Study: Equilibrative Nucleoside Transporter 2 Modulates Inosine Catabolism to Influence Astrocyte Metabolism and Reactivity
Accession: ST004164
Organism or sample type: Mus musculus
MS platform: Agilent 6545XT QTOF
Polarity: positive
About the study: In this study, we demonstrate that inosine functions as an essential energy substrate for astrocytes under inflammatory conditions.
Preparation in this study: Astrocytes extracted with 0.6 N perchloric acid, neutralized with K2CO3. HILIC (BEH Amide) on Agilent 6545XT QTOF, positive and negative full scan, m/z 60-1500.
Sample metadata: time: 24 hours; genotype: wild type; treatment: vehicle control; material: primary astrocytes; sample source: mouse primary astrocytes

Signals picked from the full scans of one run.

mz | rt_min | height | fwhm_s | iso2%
125.071 | 3.18 | 4.5e2 | 13 | -
195.122 | 3.18 | 3.7e2 | 16 | -
217.104 | 3.18 | 2.6e2 | 5 | -
211.069 | 3.18 | 1.1e3 | 4 | -
97.065 | 3.18 | 7.3e2 | 12 | -
128.126 | 3.18 | 6.1e2 | 21 | -
90.111 | 3.18 | 5.4e2 | 20 | -
124.076 | 3.18 | 5.4e2 | 6 | -
201.102 | 3.18 | 4.8e2 | 12 | -
399.346 | 3.18 | 4.1e2 | 11 | -
427.377 | 3.18 | 3.7e2 | 10 | -
96.081 | 3.19 | 8.9e2 | 21 | -
109.076 | 3.19 | 8.0e2 | 12 | -
110.071 | 3.19 | 7.5e2 | 12 | -
110.060 | 3.19 | 3.0e2 | 4 | -
169.090 | 3.19 | 2.8e2 | 4 | -
195.138 | 3.19 | 2.7e2 | 3 | -
103.955 | 3.20 | 1.0e3 | 20 | -
335.106 | 3.20 | 9.0e2 | 4 | -
421.328 | 3.20 | 4.3e2 | 10 | -
109.101 | 3.20 | 3.8e2 | 10 | -
234.917 | 3.20 | 3.8e2 | 6 | -
261.174 | 3.20 | 3.7e2 | 10 | -
140.002 | 3.20 | 3.7e2 | 11 | -
117.110 | 3.20 | 3.4e2 | 3 | -
130.159 | 3.21 | 1.2e3 | 21 | -
82.065 | 3.21 | 1.1e3 | 21 | -
123.081 | 3.21 | 7.2e2 | 19 | -
225.132 | 3.21 | 7.1e2 | 20 | -
223.977 | 3.21 | 5.9e2 | 11 | -
288.289 | 3.21 | 3.7e2 | 18 | -
136.062 | 3.21 | 3.6e2 | 9 | -
121.040 | 3.21 | 3.6e2 | 10 | -
101.060 | 3.22 | 4.1e2 | 7 | -
128.071 | 3.22 | 3.9e2 | 10 | -
81.045 | 3.23 | 1.2e3 | 5 | -
187.108 | 3.23 | 5.8e2 | 6 | -
93.070 | 3.23 | 5.4e2 | 20 | -
236.149 | 3.23 | 5.3e2 | 6 | -
256.249 | 3.23 | 3.7e2 | 12 | -
268.090 | 3.23 | 3.7e2 | 7 | -
81.070 | 3.23 | 6.9e2 | 13 | -
143.154 | 3.23 | 6.6e2 | 21 | -
199.195 | 3.23 | 4.6e2 | 12 | -
124.086 | 3.23 | 3.6e2 | 11 | -
172.181 | 3.24 | 8.3e2 | 22 | -
222.113 | 3.24 | 6.6e2 | 21 | -
213.208 | 3.24 | 5.3e2 | 14 | -
257.196 | 3.25 | 8.1e2 | 3 | -
354.779 | 3.26 | 1.1e3 | 2 | -
162.899 | 3.26 | 4.9e2 | 2 | -
414.760 | 3.28 | 7.6e2 | 2 | -
180.872 | 3.28 | 1.1e3 | 4 | -
316.919 | 3.28 | 9.3e2 | 3 | -
610.714 | 3.28 | 8.7e2 | 2 | -
512.737 | 3.28 | 8.5e2 | 2 | -
430.793 | 3.28 | 6.8e2 | 2 | -
332.816 | 3.28 | 6.7e2 | 2 | -
218.943 | 3.28 | 4.3e2 | 2 | -
706.693 | 3.29 | 1.2e3 | 3 | 97
624.747 | 3.29 | 1.1e3 | 3 | -
572.778 | 3.29 | 5.3e2 | 5 | -
626.746 | 3.29 | 4.7e2 | 4 | -
194.905 | 3.29 | 3.8e2 | 3 | -
904.643 | 3.30 | 1.2e3 | 2 | 42
1002.618 | 3.30 | 8.4e2 | 3 | -
902.647 | 3.30 | 8.2e2 | 3 | -
586.811 | 3.30 | 7.6e2 | 3 | -
488.835 | 3.30 | 7.0e2 | 6 | -
756.678 | 3.30 | 6.4e2 | 3 | -
757.677 | 3.30 | 6.3e2 | 2 | -
722.725 | 3.30 | 6.3e2 | 3 | -
952.633 | 3.30 | 5.5e2 | 3 | -
854.657 | 3.30 | 5.3e2 | 2 | -
724.723 | 3.30 | 4.4e2 | 2 | -
1004.612 | 3.30 | 3.6e2 | 2 | -
918.678 | 3.30 | 3.5e2 | 2 | -
610.850 | 3.30 | 3.5e2 | 4 | -
474.801 | 3.30 | 3.4e2 | 2 | -
964.681 | 3.31 | 1.2e3 | 7 | -
768.729 | 3.31 | 1.1e3 | 5 | -
292.882 | 3.31 | 9.1e2 | 3 | -
785.702 | 3.31 | 7.7e2 | 3 | -
834.689 | 3.31 | 7.2e2 | 3 | -
1098.599 | 3.31 | 7.0e2 | 4 | -
736.713 | 3.31 | 6.1e2 | 2 | -
883.678 | 3.31 | 5.7e2 | 4 | -
784.702 | 3.31 | 5.5e2 | 3 | -
814.722 | 3.31 | 5.3e2 | 4 | -
1050.608 | 3.31 | 3.7e2 | 2 | -
139.941 | 3.31 | 3.3e2 | 5 | -
833.691 | 3.31 | 3.0e2 | 3 | -
866.707 | 3.32 | 7.3e2 | 6 | -
981.654 | 3.32 | 6.4e2 | 4 | -
1000.624 | 3.32 | 6.0e2 | 4 | -
1198.572 | 3.32 | 5.4e2 | 4 | -
388.860 | 3.32 | 3.9e2 | 3 | -
962.187 | 3.32 | 3.7e2 | 3 | -
932.666 | 3.33 | 6.7e2 | 3 | 46
912.699 | 3.33 | 5.5e2 | 6 | -
1010.675 | 3.33 | 4.7e2 | 8 | -
911.701 | 3.33 | 4.5e2 | 5 | -
1128.621 | 3.33 | 3.9e2 | 2 | -
980.656 | 3.33 | 3.6e2 | 2 | -
931.667 | 3.33 | 3.4e2 | 3 | -
1108.654 | 3.34 | 2.9e2 | 3 | -
728.797 | 3.35 | 1.1e3 | 16 | -
238.914 | 3.35 | 8.4e2 | 21 | -
1256.616 | 3.35 | 5.9e2 | 9 | 64
924.750 | 3.36 | 9.1e2 | 20 | -
434.867 | 3.36 | 4.8e2 | 20 | -
1009.679 | 3.36 | 2.8e2 | 4 | -
923.754 | 3.37 | 6.3e2 | 21 | -
1254.617 | 3.37 | 5.8e2 | 12 | -
140.937 | 3.37 | 4.7e2 | 17 | -
1109.649 | 3.37 | 3.0e2 | 6 | -
1354.593 | 3.37 | 2.8e2 | 4 | -
1187.660 | 3.37 | 2.7e2 | 2 | -
826.774 | 3.38 | 1.1e3 | 20 | -
632.819 | 3.38 | 3.7e2 | 10 | -
1116.707 | 3.42 | 1.2e3 | 19 | -
1137.671 | 3.42 | 3.1e2 | 7 | -
1217.682 | 3.42 | 2.7e2 | 4 | -
1117.707 | 3.45 | 5.6e2 | 20 | -
1167.693 | 3.45 | 3.8e2 | 15 | -
1019.731 | 3.46 | 6.6e2 | 20 | -
1120.703 | 3.48 | 5.1e2 | 19 | -
1214.683 | 3.50 | 6.4e2 | 19 | -
1119.706 | 3.53 | 4.8e2 | 19 | -
1314.658 | 3.53 | 3.2e2 | 8 | -
1216.682 | 3.55 | 8.5e2 | 19 | -
632.819 | 3.55 | 2.7e2 | 7 | -
1412.633 | 3.58 | 3.5e2 | 15 | -
1166.694 | 3.59 | 3.8e2 | 13 | -
140.937 | 3.63 | 3.3e2 | 2 | -
904.779 | 3.66 | 1.0e3 | 2 | -
1002.756 | 3.66 | 8.0e2 | 2 | -
906.779 | 3.66 | 7.7e2 | 2 | -
416.895 | 3.67 | 1.2e3 | 2 | -
1038.971 | 3.69 | 9.2e2 | 2 | -
1120.973 | 3.69 | 7.6e2 | 2 | -
614.983 | 3.69 | 5.6e2 | 4 | -
696.987 | 3.69 | 4.8e2 | 4 | -
777.990 | 3.70 | 8.2e2 | 5 | -
1187.002 | 3.70 | 7.8e2 | 3 | -
1202.976 | 3.70 | 4.9e2 | 3 | -
974.008 | 3.72 | 4.1e2 | 2 | -
892.005 | 3.72 | 3.7e2 | 2 | -
1171.029 | 3.73 | 1.1e3 | 3 | -
933.006 | 3.73 | 4.0e2 | 2 | -
1104.999 | 3.73 | 8.9e2 | 4 | -
941.996 | 3.73 | 6.3e2 | 4 | -
1030.984 | 3.73 | 5.8e2 | 3 | -
1112.986 | 3.73 | 4.2e2 | 3 | -
1046.957 | 3.74 | 6.4e2 | 3 | -
1128.958 | 3.74 | 6.0e2 | 2 | -
778.990 | 3.74 | 4.2e2 | 4 | -
374.962 | 3.75 | 1.1e3 | 3 | -
816.923 | 3.75 | 1.1e3 | 2 | -
898.926 | 3.75 | 9.9e2 | 2 | -
980.929 | 3.75 | 6.9e2 | 3 | -
840.884 | 3.75 | 6.4e2 | 2 | -
711.961 | 3.75 | 3.5e2 | 2 | -
660.905 | 3.76 | 1.1e3 | 3 | -
668.892 | 3.76 | 1.0e3 | 3 | -
742.907 | 3.76 | 1.0e3 | 2 | -
750.895 | 3.76 | 9.4e2 | 2 | -
676.879 | 3.76 | 9.4e2 | 2 | -
390.936 | 3.76 | 8.6e2 | 3 | -
758.881 | 3.76 | 8.2e2 | 2 | -
774.855 | 3.76 | 7.2e2 | 2 | -
824.910 | 3.76 | 7.2e2 | 2 | -
766.870 | 3.76 | 6.6e2 | 2 | -
914.900 | 3.76 | 6.2e2 | 2 | -
414.954 | 3.76 | 5.2e2 | 2 | -
466.950 | 3.76 | 5.0e2 | 2 | -
512.931 | 3.76 | 5.0e2 | 3 | -
146.926 | 3.77 | 1.2e3 | 7 | -
398.923 | 3.77 | 1.1e3 | 3 | -
234.917 | 3.77 | 9.9e2 | 4 | -
578.903 | 3.77 | 9.9e2 | 3 | -
504.886 | 3.77 | 9.0e2 | 3 | -
414.896 | 3.77 | 8.4e2 | 4 | -
430.928 | 3.77 | 7.4e2 | 3 | -
220.941 | 3.77 | 6.5e2 | 3 | -
528.904 | 3.77 | 6.3e2 | 3 | -
692.853 | 3.77 | 6.2e2 | 3 | -
242.961 | 3.77 | 5.5e2 | 3 | -
602.863 | 3.77 | 5.4e2 | 2 | -
406.910 | 3.77 | 5.0e2 | 3 | -
684.865 | 3.77 | 4.9e2 | 3 | -
318.919 | 3.77 | 4.5e2 | 2 | -
790.829 | 3.77 | 4.3e2 | 2 | -
250.949 | 3.77 | 3.7e2 | 2 | -
700.840 | 3.77 | 3.6e2 | 2 | -
572.915 | 3.77 | 3.4e2 | 2 | -
496.900 | 3.78 | 1.2e3 | 3 | -
512.874 | 3.78 | 9.6e2 | 3 | -
586.889 | 3.78 | 9.5e2 | 3 | -
594.877 | 3.78 | 8.4e2 | 3 | -
